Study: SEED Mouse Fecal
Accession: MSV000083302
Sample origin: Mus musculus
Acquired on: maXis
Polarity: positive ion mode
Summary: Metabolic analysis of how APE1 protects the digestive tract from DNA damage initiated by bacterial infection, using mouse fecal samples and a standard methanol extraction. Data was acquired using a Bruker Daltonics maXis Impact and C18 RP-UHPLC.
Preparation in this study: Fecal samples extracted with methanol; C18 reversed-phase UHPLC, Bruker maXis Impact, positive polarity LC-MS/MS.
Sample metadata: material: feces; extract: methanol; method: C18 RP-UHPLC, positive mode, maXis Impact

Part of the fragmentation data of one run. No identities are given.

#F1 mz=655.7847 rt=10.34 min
117.0903 = 39,
175.1326 = 35,
375.2338 = 32,
380.2431 = 29,
389.2491 = 43,
402.2572 = 41,
409.2648 = 41,
431.2768 = 44,
433.2747 = 43,
438.2851 = 47,
447.2908 = 47,
460.2963 = 39,
467.3051 = 31,
489.3158 = 39,
491.3176 = 33,
505.3322 = 37,
563.3737 = 27,
621.4139 = 28,
652.9211 = 85,
653.1722 = 100,
653.4250 = 85,
653.6744 = 41

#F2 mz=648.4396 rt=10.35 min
117.0910 = 3,
175.1325 = 2,
233.1747 = 1,
313.1971 = 1,
331.2081 = 1,
371.2399 = 1,
380.2450 = 2,
389.2496 = 4,
409.2645 = 3,
409.7657 = 1,
438.2857 = 3,
438.7877 = 1,
447.2919 = 4,
467.3077 = 3,
467.8076 = 1,
496.3271 = 2,
505.3320 = 3,
525.3491 = 1,
563.3748 = 3,
621.4147 = 3,
622.4200 = 1,
648.4374 = 100

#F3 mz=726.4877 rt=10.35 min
99.0801 = 1,
117.0908 = 2,
157.1213 = 1,
175.1325 = 2,
233.1751 = 1,
389.2501 = 1,
409.2643 = 1,
410.2552 = 1,
438.2854 = 1,
439.2770 = 1,
447.2910 = 2,
467.3068 = 1,
468.2956 = 1,
497.3192 = 1,
505.3331 = 1,
526.3392 = 1,
555.3563 = 1,
563.3751 = 1,
621.4163 = 1,
679.4565 = 1,
722.9669 = 1,
726.4863 = 100

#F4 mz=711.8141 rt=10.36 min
99.0803 = 1,
115.0752 = 1,
117.0913 = 2,
157.1218 = 2,
175.1324 = 2,
233.1740 = 1,
388.2413 = 1,
389.2513 = 2,
405.2445 = 1,
409.2643 = 1,
417.2635 = 1,
438.2854 = 1,
446.2825 = 1,
447.2912 = 2,
475.3033 = 1,
504.3237 = 1,
505.3323 = 2,
563.3735 = 2,
621.4144 = 2,
679.4586 = 2,
695.4512 = 1,
711.8106 = 100

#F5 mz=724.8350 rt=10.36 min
117.0911 = 35,
175.1324 = 37,
389.2494 = 26,
409.2658 = 19,
439.2762 = 20,
447.2910 = 33,
467.3059 = 19,
468.2968 = 29,
497.3168 = 27,
505.3314 = 27,
526.3387 = 23,
563.3730 = 25,
621.4156 = 26,
679.4551 = 27,
681.4360 = 19,
721.1419 = 82,
721.4764 = 100,
721.8118 = 77,
722.1464 = 25,
722.4682 = 27,
722.7155 = 32,
722.9668 = 28

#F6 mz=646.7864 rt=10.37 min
117.0913 = 56,
175.1327 = 48,
313.1974 = 32,
371.2377 = 30,
380.2448 = 44,
389.2503 = 84,
409.2654 = 64,
409.7681 = 34,
438.2858 = 68,
438.7887 = 41,
447.2910 = 100,
448.2947 = 29,
467.3063 = 59,
467.8099 = 31,
496.3268 = 52,
496.8280 = 30,
505.3330 = 86,
525.3477 = 29,
525.8499 = 27,
563.3732 = 77,
621.4162 = 77,
622.4213 = 31

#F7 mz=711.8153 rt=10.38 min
99.0807 = 1,
115.0753 = 1,
117.0914 = 2,
157.1225 = 1,
175.1327 = 2,
388.2429 = 1,
389.2506 = 1,
405.2459 = 1,
409.2676 = 1,
417.2649 = 1,
438.2875 = 1,
446.2858 = 2,
447.2909 = 2,
475.3050 = 1,
504.3276 = 1,
505.3344 = 2,
562.3661 = 1,
563.3752 = 2,
621.4171 = 2,
679.4576 = 2,
695.4531 = 1,
711.8128 = 100

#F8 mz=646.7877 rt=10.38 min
117.0911 = 49,
175.1329 = 49,
313.1996 = 30,
331.2108 = 27,
351.2249 = 27,
371.2403 = 24,
380.2454 = 51,
389.2517 = 93,
409.2665 = 76,
409.7673 = 28,
438.2876 = 64,
438.7888 = 31,
447.2932 = 100,
448.2960 = 26,
467.3080 = 70,
467.8107 = 33,
496.3288 = 43,
505.3342 = 89,
525.3497 = 35,
563.3752 = 80,
621.4177 = 92,
622.4203 = 26

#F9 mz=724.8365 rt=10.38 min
117.0916 = 37,
175.1331 = 32,
389.2509 = 37,
409.2669 = 26,
410.2572 = 25,
438.2872 = 28,
439.2790 = 29,
447.2927 = 38,
468.2978 = 34,
497.3203 = 33,
505.3336 = 34,
526.3407 = 27,
555.3615 = 26,
563.3752 = 31,
621.4161 = 28,
679.4581 = 30,
681.4395 = 26,
721.1442 = 78,
721.4780 = 100,
721.8141 = 68,
722.1470 = 29,
722.7180 = 25

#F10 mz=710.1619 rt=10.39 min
115.0757 = 45,
117.0910 = 78,
175.1329 = 74,
388.2439 = 49,
389.2501 = 68,
405.2462 = 50,
409.2672 = 49,
417.2641 = 62,
438.2873 = 56,
446.2839 = 71,
447.2910 = 94,
475.3039 = 62,
504.3249 = 57,
505.3336 = 91,
563.3771 = 71,
621.4180 = 62,
679.4598 = 72,
695.4523 = 46,
706.4682 = 66,
706.8035 = 100,
707.1362 = 67,
707.4683 = 45

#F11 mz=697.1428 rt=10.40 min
99.0813 = 1,
108.0867 = 2,
115.0759 = 1,
117.0919 = 3,
175.1335 = 3,
233.1750 = 2,
389.2529 = 2,
409.2650 = 1,
419.2635 = 2,
424.2735 = 2,
438.2884 = 1,
447.2930 = 2,
453.2933 = 2,
467.3099 = 2,
477.3051 = 2,
482.3144 = 2,
505.3351 = 2,
511.3369 = 2,
563.3789 = 2,
621.4178 = 2,
679.4601 = 2,
697.1393 = 100

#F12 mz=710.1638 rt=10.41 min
117.0919 = 73,
175.1341 = 66,
389.2513 = 67,
405.2468 = 42,
409.2675 = 45,
417.2654 = 60,
438.2882 = 52,
446.2859 = 58,
447.2922 = 93,
463.2883 = 41,
475.3071 = 58,
504.3266 = 59,
505.3358 = 69,
533.3466 = 45,
563.3763 = 69,
621.4213 = 66,
679.4627 = 75,
695.4588 = 53,
706.4716 = 84,
706.8069 = 100,
707.1395 = 73,
707.4734 = 43

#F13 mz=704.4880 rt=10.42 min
117.0918 = 100,
157.1226 = 51,
175.1337 = 96,
380.2473 = 68,
388.2454 = 61,
389.2522 = 82,
405.2483 = 60,
409.2676 = 69,
417.2646 = 65,
438.2883 = 75,
446.2857 = 93,
447.2939 = 87,
463.2892 = 56,
467.3091 = 54,
475.3073 = 94,
504.3276 = 76,
505.3364 = 75,
533.3470 = 57,
563.3766 = 56,
679.4581 = 58,
700.9611 = 71,
701.2098 = 51

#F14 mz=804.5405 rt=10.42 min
99.0811 = 1,
115.0763 = 1,
117.0924 = 2,
133.0867 = 1,
157.1225 = 1,
175.1336 = 2,
389.2486 = 1,
447.2897 = 1,
498.3134 = 1,
505.3260 = 1,
527.3292 = 1,
556.3524 = 1,
563.3738 = 1,
585.3743 = 1,
614.3953 = 1,
621.4159 = 1,
643.4171 = 1,
679.4634 = 1,
737.5078 = 1,
795.5446 = 1,
799.5048 = 1,
804.5400 = 100

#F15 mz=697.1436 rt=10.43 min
117.0920 = 2,
175.1344 = 2,
380.2500 = 1,
389.2534 = 2,
395.2530 = 1,
409.2681 = 1,
419.2639 = 2,
424.2729 = 2,
438.2892 = 2,
447.2948 = 2,
453.2946 = 2,
467.3104 = 1,
477.3080 = 1,
482.3179 = 2,
496.3293 = 1,
505.3358 = 2,
511.3386 = 1,
563.3794 = 2,
621.4207 = 2,
651.4307 = 1,
679.4623 = 2,
697.1416 = 100

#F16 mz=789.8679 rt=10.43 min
87.0452 = 1,
99.0809 = 1,
115.0763 = 1,
117.0919 = 2,
133.0869 = 1,
157.1231 = 1,
175.1338 = 1,
233.1765 = 1,
389.2448 = 1,
409.2694 = 1,
431.2826 = 1,
438.2903 = 1,
447.2843 = 1,
476.2992 = 1,
505.3271 = 1,
534.3408 = 1,
563.3733 = 1,
592.3823 = 1,
621.4136 = 1,
679.4588 = 1,
737.5055 = 1,
789.8665 = 100

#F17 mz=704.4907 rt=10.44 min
117.0922 = 100,
175.1338 = 67,
233.1762 = 47,
380.2476 = 52,
388.2449 = 48,
389.2518 = 79,
405.2477 = 47,
409.2677 = 67,
417.2666 = 87,
438.2900 = 64,
446.2872 = 80,
447.2960 = 94,
467.3092 = 59,
475.3088 = 69,
496.3315 = 50,
504.3277 = 61,
505.3377 = 72,
533.3472 = 51,
563.3795 = 58,
621.4197 = 51,
679.4669 = 57,
700.9599 = 66

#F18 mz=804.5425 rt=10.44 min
99.0821 = 1,
115.0762 = 1,
117.0921 = 2,
157.1233 = 1,
175.1346 = 1,
438.2907 = 1,
440.2691 = 1,
447.2920 = 1,
469.2928 = 1,
498.3125 = 1,
505.3362 = 1,
527.3309 = 1,
556.3532 = 2,
563.3746 = 1,
585.3735 = 1,
614.3954 = 1,
621.4164 = 2,
643.4116 = 1,
679.4620 = 2,
737.5044 = 2,
795.5488 = 1,
804.5421 = 100

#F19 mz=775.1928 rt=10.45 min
87.0454 = 1,
99.0811 = 1,
115.0766 = 1,
117.0919 = 2,
133.0876 = 1,
157.1234 = 1,
175.1342 = 1,
233.1766 = 1,
417.2656 = 1,
424.2737 = 1,
447.2941 = 1,
454.2863 = 1,
468.3003 = 1,
475.3075 = 1,
504.3287 = 1,
505.3375 = 1,
511.3324 = 1,
526.3439 = 1,
541.3486 = 1,
679.4651 = 1,
737.4988 = 1,
775.1911 = 100

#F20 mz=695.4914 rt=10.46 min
117.0923 = 89,
175.1346 = 61,
361.2224 = 50,
380.2485 = 51,
389.2547 = 82,
395.2546 = 52,
409.2695 = 51,
419.2658 = 72,
424.2748 = 70,
438.2913 = 61,
447.2970 = 100,
453.2969 = 77,
467.3124 = 52,
477.3072 = 46,
482.3170 = 72,
505.3387 = 76,
511.3394 = 50,
540.3610 = 52,
563.3812 = 77,
621.4217 = 69,
651.4337 = 52,
679.4639 = 80

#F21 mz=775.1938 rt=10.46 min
99.0817 = 1,
115.0763 = 1,
117.0922 = 2,
133.0877 = 1,
157.1234 = 1,
175.1343 = 2,
233.1768 = 1,
389.2542 = 1,
447.2953 = 1,
454.2864 = 1,
461.2924 = 1,
483.3090 = 1,
505.3393 = 1,
512.3276 = 1,
519.3341 = 1,
541.3508 = 1,
563.3812 = 1,
621.4197 = 1,
679.4642 = 1,
737.5020 = 1,
769.4976 = 1,
775.1926 = 100

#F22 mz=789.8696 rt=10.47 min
99.0819 = 1,
115.0767 = 1,
117.0923 = 2,
133.0876 = 1,
157.1233 = 1,
175.1342 = 1,
389.2482 = 1,
409.2680 = 1,
418.2582 = 1,
438.2894 = 1,
447.2878 = 2,
467.3137 = 1,
476.3000 = 1,
505.3293 = 2,
534.3408 = 1,
563.3719 = 2,
592.3836 = 1,
621.4128 = 2,
679.4617 = 1,
737.5039 = 1,
755.4822 = 1,
789.8677 = 100

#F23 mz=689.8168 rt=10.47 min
117.0919 = 88,
175.1338 = 50,
366.2333 = 51,
380.2486 = 65,
389.2534 = 71,
395.2544 = 81,
409.2676 = 78,
419.2650 = 77,
424.2761 = 91,
438.2917 = 78,
447.2955 = 85,
453.2974 = 100,
467.3115 = 67,
477.3064 = 53,
482.3175 = 76,
496.3334 = 56,
505.3363 = 64,
511.3388 = 56,
540.3621 = 53,
563.3808 = 52,
621.4213 = 52,
679.4623 = 49

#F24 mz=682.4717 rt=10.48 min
117.0922 = 3,
175.1354 = 2,
375.2402 = 1,
389.2549 = 2,
402.2634 = 2,
409.2721 = 1,
431.2830 = 2,
433.2825 = 2,
438.2925 = 2,
447.2975 = 2,
460.3056 = 2,
467.3137 = 1,
489.3251 = 1,
491.3256 = 1,
505.3395 = 2,
563.3829 = 1,
621.4251 = 2,
665.4518 = 1,
678.9515 = 3,
679.2010 = 2,
679.4611 = 3,
682.4697 = 100

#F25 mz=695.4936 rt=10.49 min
117.0926 = 92,
175.1349 = 62,
380.2483 = 65,
389.2556 = 93,
395.2570 = 60,
409.2715 = 69,
419.2659 = 77,
424.2770 = 70,
438.2915 = 74,
447.2982 = 100,
453.2984 = 75,
467.3148 = 68,
477.3070 = 67,
482.3188 = 85,
505.3407 = 86,
511.3410 = 83,
535.3489 = 54,
563.3828 = 69,
593.3904 = 57,
621.4228 = 79,
651.4347 = 67,
679.4669 = 97

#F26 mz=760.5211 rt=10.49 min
99.0821 = 1,
117.0925 = 2,
157.1234 = 1,
175.1348 = 2,
233.1768 = 1,
389.2553 = 1,
409.2697 = 1,
432.2757 = 1,
447.2966 = 1,
461.2956 = 1,
467.3122 = 1,
490.3165 = 1,
505.3393 = 1,
519.3375 = 1,
548.3621 = 1,
563.3817 = 1,
577.3807 = 1,
621.4224 = 1,
679.4659 = 1,
737.5092 = 1,
759.0029 = 1,
760.5197 = 100

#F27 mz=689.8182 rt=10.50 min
117.0927 = 100,
175.1358 = 75,
233.1762 = 51,
361.2230 = 46,
366.2356 = 45,
380.2507 = 46,
389.2559 = 65,
395.2551 = 76,
409.2713 = 57,
419.2670 = 66,
424.2770 = 73,
438.2906 = 64,
447.2976 = 82,
453.2980 = 66,
467.3145 = 54,
477.3088 = 61,
482.3200 = 72,
505.3401 = 63,
511.3420 = 58,
563.3815 = 51,
621.4246 = 50,
679.4655 = 54

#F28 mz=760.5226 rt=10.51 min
99.0825 = 1,
115.0777 = 1,
117.0928 = 2,
157.1244 = 1,
175.1355 = 1,
389.2569 = 1,
403.2539 = 1,
432.2772 = 1,
438.2934 = 1,
447.2991 = 1,
461.2969 = 1,
467.3141 = 1,
490.3183 = 1,
505.3418 = 1,
519.3376 = 1,
548.3607 = 1,
563.3839 = 1,
577.3816 = 1,
621.4294 = 1,
679.4704 = 1,
737.5126 = 1,
760.5220 = 100

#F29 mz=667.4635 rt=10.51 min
115.0775 = 1,
117.0932 = 3,
157.1246 = 1,
175.1358 = 2,
233.1778 = 1,
313.2033 = 2,
371.2470 = 2,
380.2522 = 2,
389.2560 = 3,
409.2726 = 3,
409.7742 = 1,
438.2936 = 3,
438.7955 = 2,
447.2999 = 4,
467.3145 = 3,
496.3354 = 2,
505.3414 = 4,
525.3577 = 2,
563.3850 = 3,
621.4248 = 3,
622.4300 = 1,
667.4608 = 100

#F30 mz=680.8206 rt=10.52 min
117.0932 = 43,
175.1363 = 32,
389.2579 = 41,
402.2654 = 30,
409.2727 = 34,
431.2852 = 35,
433.2831 = 36,
438.2935 = 30,
447.2989 = 44,
460.3081 = 39,
467.3149 = 33,
489.3259 = 34,
491.3263 = 28,
505.3417 = 34,
563.3860 = 32,
607.4111 = 27,
621.4265 = 35,
665.4536 = 31,
678.4518 = 69,
678.7028 = 100,
678.9545 = 75,
679.2047 = 43

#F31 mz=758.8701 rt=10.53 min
117.0929 = 37,
157.1248 = 19,
175.1353 = 28,
389.2576 = 22,
403.2541 = 18,
409.2733 = 19,
432.2763 = 22,
447.3002 = 24,
461.2966 = 20,
490.3185 = 25,
505.3425 = 24,
519.3392 = 22,
548.3602 = 22,
563.3831 = 19,
577.3799 = 20,
621.4257 = 20,
679.4709 = 23,
737.5102 = 26,
755.1782 = 98,
755.5129 = 100,
755.8475 = 62,
756.1782 = 25

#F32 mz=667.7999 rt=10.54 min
117.0934 = 3,
175.1365 = 2,
233.1798 = 1,
313.2043 = 1,
351.2317 = 1,
371.2476 = 1,
380.2529 = 2,
389.2580 = 3,
409.2743 = 3,
409.7753 = 1,
438.2947 = 3,
438.7963 = 1,
447.3008 = 4,
467.3165 = 2,
467.8184 = 1,
496.3370 = 2,
496.8393 = 1,
505.3443 = 3,
525.3605 = 2,
563.3878 = 3,
621.4286 = 3,
667.7989 = 100

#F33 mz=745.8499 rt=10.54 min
115.0775 = 1,
117.0934 = 1,
157.1250 = 1,
175.1359 = 1,
381.2420 = 1,
389.2588 = 1,
409.2730 = 1,
410.2635 = 1,
438.2937 = 1,
439.2856 = 1,
447.3012 = 1,
467.3164 = 1,
468.3063 = 1,
497.3293 = 1,
505.3441 = 1,
526.3506 = 1,
555.3719 = 1,
563.3844 = 1,
621.4280 = 1,
679.4734 = 1,
737.5145 = 1,
745.8489 = 100

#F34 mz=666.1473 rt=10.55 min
117.0933 = 55,
175.1371 = 52,
186.1267 = 29,
233.1789 = 27,
313.2034 = 31,
351.2311 = 29,
371.2467 = 32,
380.2522 = 50,
389.2577 = 75,
409.2733 = 72,
409.7750 = 33,
438.2952 = 82,
438.7970 = 33,
447.3011 = 100,
467.3165 = 82,
467.8201 = 41,
496.3374 = 54,
496.8379 = 30,
505.3443 = 78,
525.3597 = 44,
563.3871 = 62,
621.4282 = 76

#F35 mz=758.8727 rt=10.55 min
117.0934 = 48,
175.1360 = 36,
389.2581 = 33,
403.2577 = 31,
409.2736 = 27,
432.2766 = 35,
438.2956 = 34,
447.3011 = 39,
461.2999 = 41,
467.3165 = 30,
490.3213 = 40,
505.3441 = 40,
519.3401 = 39,
548.3623 = 30,
563.3863 = 28,
621.4284 = 36,
679.4726 = 35,
737.5169 = 42,
755.1820 = 100,
755.5150 = 100,
755.8503 = 61,
756.1844 = 29

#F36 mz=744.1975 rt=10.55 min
117.0934 = 40,
175.1367 = 27,
389.2573 = 23,
410.2652 = 23,
438.2961 = 24,
439.2864 = 29,
447.3002 = 30,
467.3160 = 20,
468.3070 = 28,
497.3290 = 29,
505.3425 = 25,
526.3495 = 28,
563.3862 = 23,
584.3913 = 20,
621.4294 = 25,
679.4697 = 25,
737.5126 = 25,
739.4963 = 20,
740.5045 = 100,
740.8403 = 91,
741.1731 = 58,
741.5073 = 27

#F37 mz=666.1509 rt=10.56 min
117.0936 = 59,
175.1370 = 43,
313.2065 = 34,
351.2324 = 30,
371.2487 = 30,
380.2542 = 55,
389.2604 = 87,
409.2765 = 78,
409.7767 = 41,
438.2971 = 76,
438.8000 = 38,
447.3028 = 100,
467.3194 = 79,
467.8218 = 44,
496.3407 = 63,
496.8421 = 32,
505.3458 = 85,
525.3605 = 44,
554.3846 = 32,
563.3889 = 71,
621.4312 = 81,
622.4336 = 31

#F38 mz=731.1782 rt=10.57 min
99.0830 = 1,
117.0937 = 2,
157.1258 = 1,
175.1368 = 1,
388.2510 = 1,
389.2594 = 1,
405.2544 = 1,
409.2756 = 1,
417.2737 = 1,
438.2981 = 1,
446.2947 = 1,
447.3011 = 1,
467.3181 = 1,
475.3153 = 1,
504.3383 = 1,
505.3434 = 1,
533.3592 = 1,
563.3893 = 1,
621.4294 = 1,
679.4758 = 1,
695.4725 = 1,
731.1767 = 100

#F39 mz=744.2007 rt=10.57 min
117.0939 = 38,
175.1365 = 28,
389.2596 = 23,
410.2676 = 24,
438.2977 = 22,
439.2874 = 27,
447.3018 = 29,
467.3169 = 24,
468.3092 = 33,
497.3307 = 30,
505.3460 = 28,
526.3523 = 24,
555.3738 = 25,
563.3891 = 25,
621.4300 = 25,
679.4725 = 30,
737.5164 = 27,
739.4969 = 21,
740.5082 = 100,
740.8436 = 81,
741.1781 = 49,
741.5123 = 29

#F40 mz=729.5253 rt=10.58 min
117.0939 = 49,
157.1264 = 27,
175.1367 = 39,
380.2538 = 27,
389.2598 = 31,
417.2739 = 31,
438.2970 = 27,
446.2939 = 31,
447.3020 = 42,
475.3155 = 28,
504.3369 = 38,
505.3461 = 31,
533.3594 = 24,
563.3866 = 27,
621.4288 = 28,
679.4741 = 32,
725.8325 = 42,
725.9897 = 36,
726.1677 = 48,
726.2373 = 72,
726.4952 = 100,
726.7413 = 39

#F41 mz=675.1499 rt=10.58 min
115.0781 = 42,
117.0940 = 91,
175.1375 = 63,
373.2468 = 42,
380.2532 = 50,
389.2611 = 100,
402.2666 = 78,
409.2740 = 70,
431.2888 = 87,
433.2866 = 54,
438.2964 = 78,
447.3016 = 88,
460.3103 = 69,
467.3177 = 73,
489.3310 = 68,
491.3290 = 55,
496.3375 = 47,
505.3459 = 64,
518.3535 = 42,
563.3893 = 63,
621.4307 = 50,
665.4558 = 48

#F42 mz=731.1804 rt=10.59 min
117.0945 = 2,
157.1258 = 1,
175.1378 = 1,
388.2526 = 1,
389.2612 = 1,
405.2567 = 1,
409.2773 = 1,
417.2740 = 1,
438.2979 = 1,
446.2956 = 1,
447.3032 = 2,
467.3204 = 1,
475.3169 = 1,
504.3404 = 1,
505.3474 = 1,
533.3610 = 1,
562.3831 = 1,
563.3897 = 1,
621.4337 = 1,
679.4772 = 1,
695.4708 = 1,
731.1793 = 100

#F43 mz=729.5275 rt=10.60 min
117.0946 = 46,
175.1373 = 43,
388.2537 = 31,
389.2602 = 46,
409.2761 = 39,
417.2740 = 39,
438.2987 = 37,
446.2966 = 46,
447.3039 = 48,
467.3202 = 35,
475.3182 = 48,
504.3382 = 43,
505.3473 = 46,
533.3608 = 32,
562.3818 = 31,
563.3900 = 34,
621.4338 = 38,
679.4758 = 45,
725.8362 = 50,
726.1682 = 75,
726.2441 = 50,
726.4976 = 100

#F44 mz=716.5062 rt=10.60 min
117.0942 = 3,
175.1379 = 2,
389.2608 = 2,
395.2621 = 1,
409.2762 = 1,
419.2741 = 1,
424.2817 = 1,
438.2976 = 2,
447.3044 = 2,
453.3042 = 1,
467.3186 = 1,
482.3251 = 2,
505.3456 = 2,
511.3492 = 1,
563.3901 = 1,
621.4320 = 2,
667.8044 = 2,
668.1390 = 1,
679.4742 = 1,
709.4908 = 2,
714.9860 = 5,
716.5033 = 100

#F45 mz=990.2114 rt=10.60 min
117.0942 = 2,
157.1256 = 1,
175.1376 = 1,
186.1286 = 1,
389.2638 = 1,
447.3073 = 2,
505.3481 = 2,
563.3923 = 2,
621.4332 = 2,
622.4407 = 1,
679.4775 = 2,
680.4819 = 1,
737.5206 = 3,
738.5256 = 1,
795.5670 = 2,
796.5657 = 1,
853.6069 = 2,
854.6086 = 1,
911.6503 = 1,
969.6944 = 1,
987.7319 = 1,
990.2113 = 100

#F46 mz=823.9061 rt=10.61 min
99.0840 = 1,
115.0794 = 1,
117.0944 = 2,
133.0899 = 1,
157.1268 = 1,
175.1373 = 1,
233.1811 = 1,
440.2776 = 1,
447.3008 = 1,
467.3213 = 1,
505.3380 = 1,
556.3664 = 1,
563.3816 = 1,
585.3844 = 1,
614.4097 = 1,
621.4286 = 1,
643.4278 = 1,
679.4736 = 1,
737.5165 = 1,
795.5630 = 1,
822.2518 = 1,
823.9055 = 100

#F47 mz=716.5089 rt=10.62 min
117.0950 = 2,
175.1384 = 2,
389.2643 = 1,
395.2634 = 1,
409.2795 = 1,
419.2751 = 1,
424.2869 = 2,
438.3023 = 1,
447.3055 = 2,
453.3068 = 2,
467.3210 = 1,
482.3279 = 2,
505.3499 = 1,
511.3525 = 1,
563.3940 = 1,
621.4380 = 1,
651.4475 = 1,
667.8096 = 1,
679.4800 = 1,
709.4929 = 1,
714.9890 = 2,
716.5074 = 100

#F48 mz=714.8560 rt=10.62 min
115.0794 = 67,
117.0950 = 100,
175.1393 = 98,
389.2633 = 95,
395.2633 = 74,
409.2793 = 70,
419.2755 = 92,
424.2856 = 96,
438.3009 = 94,
447.3062 = 100,
453.3077 = 96,
467.3228 = 81,
482.3295 = 97,
505.3494 = 91,
511.3523 = 78,
540.3748 = 74,
563.3936 = 66,
621.4373 = 90,
667.4705 = 66,
667.8066 = 79,
679.4806 = 83,
709.4908 = 96

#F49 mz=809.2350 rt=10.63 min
87.0472 = 1,
99.0834 = 1,
117.0952 = 1,
133.0908 = 1,
157.1275 = 1,
175.1391 = 1,
177.1205 = 1,
233.1811 = 1,
389.2561 = 1,
425.2765 = 1,
447.3015 = 1,
453.3069 = 1,
476.3121 = 1,
505.3410 = 1,
534.3575 = 1,
563.3860 = 1,
592.4005 = 1,
621.4279 = 1,
679.4737 = 1,
737.5224 = 1,
795.5684 = 1,
809.2346 = 100

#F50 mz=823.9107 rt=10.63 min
99.0844 = 1,
115.0789 = 1,
117.0951 = 2,
157.1281 = 1,
175.1391 = 1,
389.2617 = 1,
438.3013 = 1,
447.3026 = 1,
467.3217 = 1,
498.3232 = 1,
505.3432 = 1,
556.3668 = 1,
563.3870 = 1,
585.3892 = 1,
614.4089 = 1,
621.4352 = 1,
643.4338 = 1,
679.4775 = 1,
737.5236 = 1,
795.5729 = 1,
822.2496 = 1,
823.9105 = 100

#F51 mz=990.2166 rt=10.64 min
117.0946 = 1,
157.1278 = 1,
175.1390 = 2,
186.1301 = 1,
215.1523 = 1,
233.1814 = 1,
389.2626 = 1,
447.3058 = 2,
505.3498 = 2,
563.3964 = 2,
621.4374 = 2,
679.4800 = 3,
737.5223 = 3,
738.5275 = 1,
795.5700 = 2,
796.5739 = 1,
853.6123 = 2,
911.6562 = 1,
969.7018 = 1,
987.7385 = 1,
988.2408 = 1,
990.2161 = 100

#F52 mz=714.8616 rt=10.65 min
117.0961 = 98,
175.1399 = 68,
389.2675 = 77,
395.2675 = 70,
409.2824 = 77,
419.2791 = 74,
424.2890 = 90,
438.3045 = 70,
447.3109 = 95,
453.3112 = 100,
467.3261 = 79,
477.3216 = 66,
482.3324 = 95,
496.3477 = 65,
505.3533 = 84,
511.3550 = 70,
540.3771 = 65,
563.3965 = 73,
621.4437 = 81,
651.4550 = 69,
679.4880 = 83,
709.4993 = 84

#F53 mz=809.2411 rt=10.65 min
99.0846 = 1,
115.0805 = 1,
117.0955 = 1,
133.0909 = 1,
157.1283 = 1,
175.1400 = 1,
233.1847 = 1,
389.2596 = 1,
409.2840 = 1,
438.3042 = 1,
447.3008 = 1,
467.3263 = 1,
476.3154 = 1,
505.3418 = 1,
534.3580 = 1,
563.3842 = 1,
592.4021 = 1,
621.4290 = 1,
679.4792 = 1,
737.5295 = 1,
795.5710 = 1,
809.2408 = 100

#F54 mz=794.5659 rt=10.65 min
99.0849 = 1,
115.0804 = 1,
117.0960 = 1,
133.0917 = 1,
157.1288 = 1,
175.1402 = 1,
233.1842 = 1,
409.2837 = 1,
438.3013 = 1,
447.3102 = 1,
453.3100 = 1,
454.3012 = 1,
461.3084 = 1,
482.3307 = 1,
483.3214 = 1,
541.3664 = 1,
570.3918 = 1,
599.4136 = 1,
679.4855 = 1,
737.5292 = 1,
767.5396 = 1,
794.5653 = 100

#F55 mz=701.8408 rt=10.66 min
115.0799 = 1,
117.0963 = 3,
157.1274 = 1,
175.1401 = 2,
380.2626 = 1,
389.2665 = 2,
402.2744 = 1,
409.2827 = 1,
431.2950 = 2,
433.2930 = 1,
438.3039 = 2,
447.3090 = 3,
460.3183 = 2,
467.3255 = 1,
489.3398 = 2,
496.3471 = 1,
505.3539 = 2,
518.3608 = 1,
563.3965 = 2,
621.4428 = 2,
679.4882 = 2,
701.8372 = 100

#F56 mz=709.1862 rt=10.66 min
117.0959 = 99,
175.1400 = 75,
361.2344 = 70,
366.2451 = 52,
380.2596 = 64,
389.2664 = 70,
395.2661 = 69,
409.2824 = 91,
419.2781 = 67,
424.2883 = 100,
438.3049 = 88,
447.3098 = 85,
453.3094 = 88,
467.3267 = 74,
477.3221 = 64,
482.3325 = 99,
496.3492 = 59,
505.3525 = 67,
511.3534 = 80,
540.3736 = 66,
621.4431 = 57,
679.4858 = 54

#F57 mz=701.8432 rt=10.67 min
115.0813 = 1,
117.0971 = 3,
175.1410 = 2,
389.2685 = 2,
402.2777 = 1,
409.2843 = 2,
431.3007 = 2,
433.2966 = 2,
438.3071 = 2,
447.3127 = 2,
460.3226 = 2,
467.3302 = 1,
489.3438 = 2,
496.3499 = 1,
505.3567 = 2,
518.3658 = 1,
549.3871 = 1,
563.3998 = 1,
607.4308 = 1,
621.4452 = 2,
679.4908 = 2,
701.8411 = 100

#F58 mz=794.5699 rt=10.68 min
99.0854 = 1,
117.0969 = 1,
157.1292 = 1,
175.1409 = 1,
233.1852 = 1,
409.2838 = 1,
425.2816 = 1,
438.3069 = 1,
447.3130 = 1,
454.3051 = 1,
467.3299 = 1,
483.3276 = 1,
496.3525 = 1,
505.3582 = 1,
512.3469 = 1,
541.3708 = 1,
563.3987 = 1,
599.4133 = 1,
621.4452 = 1,
679.4885 = 1,
737.5367 = 1,
794.5692 = 100

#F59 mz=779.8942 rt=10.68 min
99.0844 = 1,
115.0808 = 1,
117.0964 = 1,
157.1298 = 1,
175.1407 = 1,
233.1851 = 1,
417.2802 = 1,
424.2896 = 1,
446.3076 = 1,
447.3123 = 1,
453.3149 = 1,
475.3257 = 1,
482.3351 = 1,
490.3332 = 1,
504.3521 = 1,
519.3535 = 1,
533.3705 = 1,
563.3987 = 1,
679.4907 = 1,
731.1918 = 1,
737.5344 = 1,
779.8932 = 100

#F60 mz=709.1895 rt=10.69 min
117.0964 = 90,
175.1406 = 69,
361.2353 = 60,
389.2674 = 66,
395.2686 = 91,
409.2848 = 77,
419.2801 = 77,
424.2909 = 95,
438.3062 = 85,
447.3109 = 74,
453.3130 = 100,
460.3204 = 61,
467.3297 = 61,
477.3254 = 57,
482.3361 = 100,
496.3507 = 61,
505.3562 = 61,
511.3561 = 80,
540.3796 = 58,
563.4027 = 62,
621.4460 = 58,
679.4885 = 55

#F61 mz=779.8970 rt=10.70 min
99.0857 = 1,
115.0809 = 1,
117.0973 = 2,
157.1304 = 1,
175.1418 = 1,
233.1857 = 1,
389.2707 = 1,
409.2858 = 1,
432.2914 = 1,
438.3071 = 1,
447.3143 = 1,
461.3138 = 1,
467.3311 = 1,
468.3237 = 1,
490.3356 = 1,
505.3597 = 1,
519.3572 = 1,
548.3801 = 1,
577.4009 = 1,
679.4901 = 1,
737.5356 = 1,
779.8965 = 100

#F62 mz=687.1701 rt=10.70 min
117.0966 = 3,
175.1417 = 2,
233.1861 = 2,
313.2142 = 1,
371.2598 = 1,
380.2646 = 2,
389.2702 = 3,
409.2871 = 3,
409.7884 = 1,
438.3078 = 3,
447.3149 = 3,
467.3309 = 3,
467.8309 = 1,
496.3540 = 3,
496.8554 = 1,
505.3591 = 3,
525.3760 = 2,
563.4013 = 2,
621.4479 = 3,
679.4919 = 3,
680.4920 = 1,
687.1672 = 100

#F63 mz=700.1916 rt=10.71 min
117.0974 = 85,
175.1406 = 66,
375.2536 = 60,
380.2643 = 62,
389.2702 = 78,
402.2778 = 68,
409.2864 = 70,
431.2998 = 99,
433.2977 = 74,
438.3079 = 79,
447.3147 = 100,
460.3230 = 93,
467.3308 = 69,
489.3445 = 84,
491.3424 = 62,
496.3530 = 65,
505.3592 = 83,
518.3655 = 60,
563.4044 = 56,
621.4485 = 77,
665.4777 = 67,
679.4897 = 77
